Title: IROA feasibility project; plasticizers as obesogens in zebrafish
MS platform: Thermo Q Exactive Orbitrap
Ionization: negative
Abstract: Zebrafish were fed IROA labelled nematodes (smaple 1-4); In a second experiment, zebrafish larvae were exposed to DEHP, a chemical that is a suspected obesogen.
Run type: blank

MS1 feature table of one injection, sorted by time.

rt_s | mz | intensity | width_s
5 | 133.910 | 3.7e4 | 3
5 | 321.871 | 3.7e4 | 3
5 | 103.920 | 3.5e4 | 6
5 | 520.733 | 3.4e4 | 1
5 | 296.839 | 3.1e4 | 2
5 | 387.808 | 2.8e4 | 2
5 | 453.786 | 2.5e4 | 1
5 | 254.827 | 1.8e4 | 3
5 | 237.911 | 1.8e4 | 3
5 | 289.846 | 1.7e4 | 3
5 | 111.934 | 1.6e4 | 2
5 | 338.839 | 1.5e4 | 4
5 | 479.785 | 1.3e4 | 1
5 | 331.322 | 1.2e4 | 2
5 | 374.821 | 1.2e4 | 2
5 | 105.936 | 1.1e4 | 2
5 | 470.813 | 9.3e3 | 2
5 | 418.852 | 8.8e3 | 2
5 | 140.939 | 4.0e4 | 2
5 | 398.798 | 3.4e4 | 7
5 | 179.896 | 2.2e4 | 3
5 | 186.866 | 2.2e4 | 5
5 | 229.915 | 2.2e4 | 8
5 | 158.923 | 1.8e4 | 3
5 | 199.929 | 1.6e4 | 4
5 | 173.926 | 1.5e4 | 6
5 | 236.899 | 1.5e4 | 9
5 | 290.804 | 1.4e4 | 2
5 | 464.820 | 1.4e4 | 3
5 | 169.868 | 1.3e4 | 3
5 | 183.917 | 1.2e4 | 2
5 | 135.902 | 1.2e4 | 4
5 | 72.937 | 1.2e4 | 2
5 | 330.879 | 1.2e4 | 4
5 | 233.971 | 1.1e4 | 4
5 | 115.051 | 1.0e4 | 3
5 | 135.907 | 9.9e3 | 3
5 | 113.929 | 9.5e3 | 1
5 | 610.729 | 9.1e3 | 2
5 | 117.936 | 8.7e3 | 2
5 | 169.908 | 6.9e3 | 2
6 | 318.872 | 3.5e4 | 19
6 | 176.936 | 2.6e4 | 5
6 | 335.844 | 2.5e4 | 3
6 | 176.889 | 2.3e4 | 5
6 | 288.806 | 2.1e4 | 3
6 | 227.901 | 2.1e4 | 11
6 | 171.872 | 1.2e4 | 1
6 | 295.835 | 1.2e4 | 2
6 | 214.861 | 8.3e3 | 4
6 | 215.868 | 3.2e4 | 5
6 | 197.902 | 2.3e4 | 4
6 | 400.814 | 1.4e4 | 5
6 | 276.860 | 7.4e3 | 3
6 | 360.798 | 5.0e3 | 2
6 | 349.807 | 1.2e4 | 2
6 | 187.874 | 1.1e4 | 2
6 | 422.822 | 8.9e3 | 2
6 | 316.783 | 6.3e3 | 3
6 | 242.801 | 4.9e3 | 4
6 | 127.870 | 1.3e4 | 6
6 | 124.886 | 1.0e4 | 3
6 | 347.851 | 9.7e3 | 1
6 | 326.851 | 7.0e3 | 3
7 | 186.965 | 3.3e4 | 33
7 | 88.899 | 2.0e4 | 3
7 | 166.833 | 1.7e4 | 6
7 | 268.880 | 1.5e4 | 7
7 | 161.842 | 1.1e4 | 6
7 | 488.794 | 1.1e4 | 4
7 | 317.896 | 9.6e3 | 3
7 | 179.885 | 9.4e3 | 3
7 | 296.873 | 9.3e3 | 2
7 | 112.015 | 7.8e3 | 4
7 | 310.766 | 7.8e3 | 3
7 | 146.010 | 7.6e3 | 4
7 | 158.847 | 3.1e4 | 5
7 | 89.075 | 2.4e4 | 2
7 | 308.770 | 2.2e4 | 5
7 | 217.866 | 1.7e4 | 3
7 | 170.942 | 1.3e4 | 5
7 | 406.847 | 9.3e3 | 2
7 | 138.860 | 7.8e3 | 3
7 | 128.035 | 7.7e3 | 2
7 | 314.857 | 7.3e3 | 3
7 | 414.791 | 1.2e4 | 3
7 | 264.882 | 1.1e4 | 2
7 | 161.849 | 6.9e3 | 4
7 | 330.806 | 6.6e3 | 3
7 | 163.847 | 6.3e3 | 4
7 | 189.858 | 1.5e4 | 8
8 | 170.833 | 1.8e4 | 5
8 | 125.873 | 1.9e4 | 9
8 | 195.811 | 1.5e4 | 5
8 | 98.024 | 1.1e4 | 4
8 | 199.805 | 1.1e4 | 3
8 | 82.971 | 1.1e4 | 3
8 | 260.911 | 4.6e3 | 2
8 | 80.974 | 1.9e4 | 12
8 | 259.876 | 5.6e3 | 2
